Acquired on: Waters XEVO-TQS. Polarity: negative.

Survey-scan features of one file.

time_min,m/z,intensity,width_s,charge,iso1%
4.18,272.967,3.1e6,14,-,-
4.18,155.459,2.7e6,16,-,-
4.18,76.687,2.5e6,22,-,-
4.18,119.340,2.0e6,18,-,-
4.18,272.903,1.9e6,69,-,-
4.18,273.031,1.9e6,31,-,-
4.18,58.242,1.8e6,12,-,-
4.18,208.867,1.6e6,16,-,-
4.18,335.462,1.5e6,14,-,-
4.18,94.492,1.3e6,29,-,-
4.18,132.789,1.2e6,24,-,-
4.18,229.871,1.2e6,18,-,-
4.18,219.818,1.1e6,16,-,-
4.21,219.434,4.7e6,18,-,-
4.21,262.785,4.7e6,18,-,-
4.21,219.498,4.4e6,35,-,-
4.21,219.562,4.0e6,12,-,-
4.21,244.984,3.1e6,20,-,-
4.21,219.626,2.9e6,16,-,-
4.21,334.758,2.8e6,18,-,-
4.21,162.504,2.3e6,16,-,-
4.21,173.775,2.2e6,35,-,-
4.21,217.384,2.1e6,37,-,-
4.21,76.944,2.0e6,22,-,-
4.21,219.690,2.0e6,16,-,-
4.21,255.549,1.8e6,47,-,-
4.21,272.775,1.8e6,20,-,-
4.21,217.320,1.8e6,100,-,-
4.21,169.868,1.8e6,39,-,-
4.21,213.606,1.7e6,16,-,-
4.21,255.742,1.6e6,14,-,-
4.21,203.232,1.4e6,10,-,-
4.21,283.468,1.4e6,35,-,-
4.21,340.649,1.4e6,10,-,-
4.21,61.893,1.3e6,37,-,-
4.21,156.100,1.3e6,31,-,-
4.21,234.162,1.2e6,18,-,-
4.21,274.376,1.2e6,18,-,-
4.25,175.184,3.0e6,24,-,-
4.25,174.415,2.3e6,39,-,-
